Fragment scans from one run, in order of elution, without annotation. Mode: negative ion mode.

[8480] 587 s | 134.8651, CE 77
45.9130[4], 60.3731[4], 61.1195[4], 64.8399[4], 65.6565[4], 66.7582[4], 67.4122[4], 82.3796[4], 134.8657[100]

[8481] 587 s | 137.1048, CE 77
65.0463[10], 76.9707[9], 137.1049[100]

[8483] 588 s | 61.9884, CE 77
45.9935[7], 61.9885[100]

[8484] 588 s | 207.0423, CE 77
54.8951[5], 61.9885[100], 76.0316[11], 122.0652[11]

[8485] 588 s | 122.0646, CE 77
61.9885[30], 68.0306[5], 76.0316[100], 122.0650[20]

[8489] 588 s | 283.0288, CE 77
59.0140[100], 105.1239[28], 201.0258[66]

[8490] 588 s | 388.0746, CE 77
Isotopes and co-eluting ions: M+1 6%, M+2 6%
50.3212[48], 55.5731[48], 61.9885[100], 76.2951[42], 76.9699[46], 97.8227[39], 114.5046[43], 271.1475[46]

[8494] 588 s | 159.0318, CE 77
59.0141[20], 61.9885[22], 77.0287[100], 99.9262[7], 114.9498[4], 116.9291[16]

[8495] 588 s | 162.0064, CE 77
41.4108[6], 42.7232[7], 45.1613[7], 49.3222[7], 61.9885[100], 70.4465[9], 73.6843[6], 100.5602[7], 123.9474[6]

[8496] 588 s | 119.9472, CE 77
45.9934[4], 58.9151[5], 61.9885[100]

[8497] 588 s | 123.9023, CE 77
54.6424[6], 78.1239[6], 114.9373[7], 123.9023[100]

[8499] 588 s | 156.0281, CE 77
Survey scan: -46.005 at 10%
51.0547[12], 74.0249[100], 114.0053[14], 132.8262[12]

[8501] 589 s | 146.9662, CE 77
45.9935[4], 61.9885[100]

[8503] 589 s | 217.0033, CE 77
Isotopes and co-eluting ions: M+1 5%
59.0140[100], 66.0112[3], 174.9930[39], 217.0037[11]

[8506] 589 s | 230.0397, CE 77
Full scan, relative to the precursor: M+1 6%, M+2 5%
61.9885[100], 63.0054[7], 76.0528[8], 145.0628[16], 154.9301[8], 165.8889[7]

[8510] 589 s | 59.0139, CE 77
59.0140[100]

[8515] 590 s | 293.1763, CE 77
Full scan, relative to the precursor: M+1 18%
220.1458[54], 221.1543[100], 236.1056[48], 264.7691[13], 274.8815[19]

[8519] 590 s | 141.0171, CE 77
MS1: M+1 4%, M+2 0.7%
59.0140[100]

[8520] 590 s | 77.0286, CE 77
54.0085[2], 61.2175[1], 77.0286[100]

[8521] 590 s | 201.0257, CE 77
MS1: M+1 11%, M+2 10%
59.0139[100], 157.0364[8], 201.0255[7]

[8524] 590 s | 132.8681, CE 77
40.0148[3], 51.9270[4], 54.0602[4], 132.8681[100]

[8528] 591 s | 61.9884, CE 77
45.9935[6], 61.9885[100]

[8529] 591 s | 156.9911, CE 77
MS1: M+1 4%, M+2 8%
59.0139[100], 64.7071[5], 119.0631[5]

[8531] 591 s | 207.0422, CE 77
58.0353[7], 61.9885[100], 76.0318[8], 78.8947[8], 86.9805[8], 87.0434[7], 142.0003[6]

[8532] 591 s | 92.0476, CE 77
50.7104[10], 65.0146[19], 92.0478[100]

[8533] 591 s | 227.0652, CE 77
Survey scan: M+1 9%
93.0306[17], 127.0515[29], 145.0621[100], 145.1887[15]

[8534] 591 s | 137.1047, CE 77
48.1360[8], 137.1046[100]

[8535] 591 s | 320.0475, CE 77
54.0928[91], 88.6314[97], 135.2873[87], 146.6763[100]

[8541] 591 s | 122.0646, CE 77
61.9885[71], 76.0315[100], 94.0309[8], 122.0649[25]

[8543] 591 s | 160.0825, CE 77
98.0629[65], 106.9973[19], 115.0894[30], 143.0558[29], 160.0829[100]

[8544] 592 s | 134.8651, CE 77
84.9990[3], 100.1242[4], 106.9506[3], 134.8656[100]

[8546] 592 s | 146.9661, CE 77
45.9935[4], 61.9885[100]

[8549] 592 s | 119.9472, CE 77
61.9885[100], 70.9966[5], 72.0224[4], 83.0345[5]

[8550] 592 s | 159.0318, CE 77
41.0483[13], 59.0140[35], 77.0286[100], 99.9257[31], 114.9496[28], 116.9289[71], 151.9662[13]

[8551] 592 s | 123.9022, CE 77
55.0765[7], 56.8975[8], 94.0301[12], 123.9022[100]

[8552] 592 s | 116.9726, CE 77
43.3954[33], 46.4616[27], 50.5218[37], 59.0142[52], 99.9260[100]

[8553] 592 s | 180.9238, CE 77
68.9635[18], 69.6315[21], 83.0253[100], 100.3835[22], 114.6298[20], 178.5323[20]

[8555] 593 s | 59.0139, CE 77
45.7323[29], 59.0140[100]

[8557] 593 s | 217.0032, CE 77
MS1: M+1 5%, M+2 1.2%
59.0139[100], 60.1661[4], 78.5341[4], 90.1979[4], 151.6743[4], 167.2931[4], 174.9932[31], 217.0033[8]

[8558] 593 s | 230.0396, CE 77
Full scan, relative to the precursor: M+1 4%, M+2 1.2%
61.9884[100], 82.9994[5], 127.0519[7], 145.0623[19], 230.0367[5]

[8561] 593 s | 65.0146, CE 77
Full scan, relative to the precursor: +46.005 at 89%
50.6828[7], 65.0146[100]

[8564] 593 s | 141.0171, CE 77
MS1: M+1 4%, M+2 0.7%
59.0139[100]

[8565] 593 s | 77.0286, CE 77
42.2880[4], 45.3613[3], 47.8399[3], 56.3687[3], 58.7080[5], 65.7762[3], 77.0286[100]

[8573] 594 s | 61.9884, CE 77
45.9935[7], 61.9885[100]

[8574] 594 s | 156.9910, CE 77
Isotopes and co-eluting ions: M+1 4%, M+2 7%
49.4949[5], 57.5924[5], 59.0139[100], 59.3062[5], 62.7045[5], 107.6680[6]

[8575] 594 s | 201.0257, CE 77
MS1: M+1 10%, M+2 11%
59.0139[100], 157.0359[7], 172.1788[2], 201.0262[9]

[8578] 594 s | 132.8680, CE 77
68.4311[3], 111.1242[3], 123.9720[3], 132.8681[100]

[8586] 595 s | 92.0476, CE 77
62.6289[9], 65.0146[20], 65.5017[10], 75.1500[9], 92.0477[100]

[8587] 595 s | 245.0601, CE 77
61.9885[47], 71.6284[11], 73.8197[11], 93.6053[14], 160.0827[100]

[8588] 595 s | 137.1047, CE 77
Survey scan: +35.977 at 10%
48.0331[8], 48.9285[8], 59.9315[8], 65.9512[8], 114.9635[9], 137.1046[100]

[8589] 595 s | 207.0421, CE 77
55.2866[13], 61.9884[100], 68.5857[12], 77.8517[13], 78.5392[12], 122.0642[13], 182.3479[12]

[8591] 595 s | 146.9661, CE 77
45.9935[3], 61.9885[100]

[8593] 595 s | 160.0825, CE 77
83.0744[9], 84.0515[10], 85.0592[17], 98.0629[65], 115.0894[19], 115.9369[11], 143.0564[41], 160.0827[100]

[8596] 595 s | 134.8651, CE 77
75.0088[3], 81.1085[3], 87.0499[3], 134.8657[100]

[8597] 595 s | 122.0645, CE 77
61.9884[78], 76.0317[100], 94.0302[13], 122.0644[28]

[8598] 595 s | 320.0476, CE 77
61.9887[100], 64.9107[74], 89.9591[76], 144.0764[71]

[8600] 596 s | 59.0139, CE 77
57.3905[20], 59.0140[100]

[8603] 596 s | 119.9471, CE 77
61.9885[100], 119.9473[7]

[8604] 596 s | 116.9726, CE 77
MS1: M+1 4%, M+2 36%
59.0144[45], 73.0298[73], 99.9262[100], 100.8861[54]

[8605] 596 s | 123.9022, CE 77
45.7389[7], 59.8353[6], 60.3138[7], 94.8624[7], 123.9022[100]

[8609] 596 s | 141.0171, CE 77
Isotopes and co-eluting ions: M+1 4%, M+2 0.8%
59.0139[100]

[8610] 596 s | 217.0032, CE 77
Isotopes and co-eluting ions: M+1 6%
59.0139[100], 132.9819[5], 174.9929[29], 217.0045[8]

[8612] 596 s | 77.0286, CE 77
48.5262[6], 49.8846[5], 57.7001[6], 69.0942[6], 72.2799[5], 77.0286[100]

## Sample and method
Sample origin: Escherichia coli
MS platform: Thermo Orbitrap Exploris 240
Run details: time: 2 h; dose: 4x MIC; strain: clinical isolate; material: bacterial cell pellet
Study: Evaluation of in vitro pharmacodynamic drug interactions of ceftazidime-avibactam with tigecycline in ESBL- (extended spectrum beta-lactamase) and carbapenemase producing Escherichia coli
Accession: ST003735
